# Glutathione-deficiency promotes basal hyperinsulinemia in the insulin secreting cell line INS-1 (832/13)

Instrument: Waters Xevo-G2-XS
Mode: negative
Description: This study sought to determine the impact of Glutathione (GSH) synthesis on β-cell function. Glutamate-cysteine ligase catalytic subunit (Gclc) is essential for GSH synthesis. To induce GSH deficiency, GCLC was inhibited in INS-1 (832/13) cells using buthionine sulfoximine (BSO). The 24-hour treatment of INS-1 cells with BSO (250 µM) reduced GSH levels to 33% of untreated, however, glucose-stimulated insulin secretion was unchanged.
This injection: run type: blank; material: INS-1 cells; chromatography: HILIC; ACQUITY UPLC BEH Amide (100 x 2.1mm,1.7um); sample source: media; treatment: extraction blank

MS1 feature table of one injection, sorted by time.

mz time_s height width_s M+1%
248.973 493 6.6e3 25 -
425.079 494 4.2e3 25 -
239.017 495 4.1e3 6 -
372.857 495 8.0e3 22 -
236.907 495 5.1e3 3 -
258.951 497 3.5e3 12 -
545.211 497 3.3e3 24 33
432.823 497 3.1e3 21 -
235.913 498 4.8e3 8 -
266.087 498 2.9e3 3 -
176.936 498 3.7e3 49 -
312.171 498 2.9e3 25 -
265.146 499 4.8e3 19 -
256.962 499 4.4e3 2 -
276.869 499 3.2e3 14 -
248.970 500 6.5e3 3 -
265.149 500 4.6e3 5 -
312.890 500 1.2e4 24 -
238.091 500 4.6e3 1 -
294.879 501 1.7e4 23 15
239.014 501 4.2e3 4 -
252.924 501 7.4e3 23 -
274.879 501 2.9e3 3 -
232.925 502 2.0e4 16 -
256.962 502 4.8e3 2 -
286.910 502 3.5e3 8 -
174.947 502 3.1e4 34 -
198.987 503 3.1e3 18 -
343.994 503 1.3e4 15 -
258.951 503 3.6e3 8 -
336.896 503 3.0e3 12 -
280.105 505 6.0e3 4 -
276.872 505 3.0e3 4 -
238.891 505 4.9e3 14 -
273.892 505 3.2e3 5 -
238.094 505 5.1e3 15 -
256.962 505 4.9e3 6 -
265.146 507 5.0e3 8 -
338.891 507 3.0e3 29 -
232.922 507 2.1e4 5 -
239.017 511 4.8e3 7 -
307.113 512 1.0e4 16 -
309.103 512 3.1e3 10 -
201.024 513 8.1e3 110 -
280.101 513 6.7e3 7 -
308.099 513 6.0e3 57 -
239.014 514 5.5e3 6 -
273.892 514 4.6e3 7 -
398.118 514 4.2e3 9 -
238.888 515 3.8e3 4 -
132.028 515 2.9e3 40 -
274.879 515 2.9e3 4 -
266.087 517 2.9e3 5 -
238.091 517 4.4e3 6 -
239.017 517 6.2e3 2 -
273.889 518 4.3e3 6 -
449.158 519 6.5e3 77 33
265.149 520 4.4e3 4 -
221.031 520 3.3e3 3 -
280.101 521 7.4e3 17 18
280.105 521 8.1e3 11 -
141.016 521 5.3e3 142 -
239.014 521 5.7e3 17 -
154.061 521 5.4e3 54 -
286.910 522 4.6e3 3 -
431.147 522 4.9e3 26 -
244.958 522 2.9e3 3 -
307.150 523 1.3e4 15 -
309.102 523 3.4e3 53 -
425.121 523 3.4e3 60 -
496.158 524 3.0e3 54 -
274.883 525 4.6e3 5 -
266.084 525 3.1e3 9 -
286.914 525 5.1e3 4 -
214.913 525 3.6e3 6 -
398.121 525 5.7e3 24 -
442.140 526 3.9e3 65 -
286.910 526 4.9e3 2 20
217.082 527 4.5e3 22 -
273.892 527 3.7e3 3 -
266.087 527 3.1e3 5 -
250.980 527 2.9e3 25 -
244.961 527 3.5e3 14 -
265.146 528 4.4e3 12 -
238.094 529 4.3e3 2 -
307.114 529 1.0e4 46 -
286.914 529 6.0e3 5 -
256.962 530 8.4e3 8 -
256.958 531 8.6e3 6 -
221.031 531 4.0e3 2 -
217.082 531 4.1e3 33 -
258.922 531 3.1e3 5 -
273.889 532 3.7e3 3 -
274.879 533 6.3e3 13 26
238.094 534 3.7e3 7 -
273.892 535 3.9e3 4 -
234.914 536 2.1e4 23 -
274.883 536 6.3e3 4 -
280.105 537 6.6e3 6 -
214.913 537 4.9e3 12 -
